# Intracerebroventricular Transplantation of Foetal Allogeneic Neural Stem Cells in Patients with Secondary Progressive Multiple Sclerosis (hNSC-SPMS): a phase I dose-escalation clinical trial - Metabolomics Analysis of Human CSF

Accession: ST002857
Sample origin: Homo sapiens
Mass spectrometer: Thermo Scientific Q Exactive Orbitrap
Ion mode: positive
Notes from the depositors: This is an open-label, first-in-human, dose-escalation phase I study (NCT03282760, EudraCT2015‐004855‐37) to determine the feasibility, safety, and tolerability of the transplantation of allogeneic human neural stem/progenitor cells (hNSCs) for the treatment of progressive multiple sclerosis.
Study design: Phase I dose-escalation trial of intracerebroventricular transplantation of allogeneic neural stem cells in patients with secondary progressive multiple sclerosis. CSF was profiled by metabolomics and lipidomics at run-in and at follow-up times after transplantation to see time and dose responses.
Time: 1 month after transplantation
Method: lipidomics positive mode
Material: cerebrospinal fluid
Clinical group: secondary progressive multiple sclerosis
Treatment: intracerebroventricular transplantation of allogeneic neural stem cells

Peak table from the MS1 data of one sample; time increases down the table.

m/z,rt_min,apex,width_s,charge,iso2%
203.0762,2.11,5.1e4,12,-,-
158.9722,2.11,5.1e4,11,-,-
303.0775,2.13,5.7e4,11,-,-
299.2571,2.13,5.3e4,5,-,-
225.1592,2.13,4.2e4,11,-,-
724.4081,2.15,2.2e5,6,-,-
778.2097,2.15,1.9e5,5,-,-
582.1126,2.15,1.3e5,10,-,-
574.1478,2.15,7.6e4,10,-,-
325.0219,2.15,6.9e4,11,-,-
336.3259,2.15,6.8e4,18,-,-
371.3044,2.17,2.4e5,7,-,-
339.0384,2.17,1.7e5,6,-,-
779.2110,2.17,1.7e5,5,-,-
610.2382,2.17,1.3e5,11,-,-
280.1619,2.17,1.3e5,7,-,-
612.2162,2.17,1.1e5,9,-,-
619.1399,2.17,7.2e4,10,-,-
261.1479,2.17,4.2e4,10,-,-
228.1593,2.17,3.3e4,7,-,-
554.5340,2.19,1.6e5,10,-,-
267.9977,2.19,1.4e5,7,-,-
268.9952,2.19,1.2e5,6,-,-
230.9803,2.19,1.2e5,6,-,-
563.1649,2.19,1.1e5,7,-,-
248.9870,2.19,1.0e5,6,-,-
372.3010,2.19,9.2e4,10,-,-
301.0657,2.19,7.5e4,14,-,-
283.0390,2.19,7.4e4,12,-,-
244.1025,2.19,5.3e4,22,-,-
185.0857,2.19,4.6e4,81,-,-
222.9701,2.19,4.6e4,10,-,-
198.2041,2.19,4.3e4,14,-,-
620.0969,2.21,2.5e5,6,1,-
507.0652,2.21,1.2e5,6,-,-
435.2566,2.21,1.1e5,6,-,-
583.1114,2.21,9.4e4,10,-,-
477.0003,2.21,8.3e4,9,-,-
657.1920,2.21,8.1e4,5,-,-
685.1856,2.25,1.6e5,4,-,-
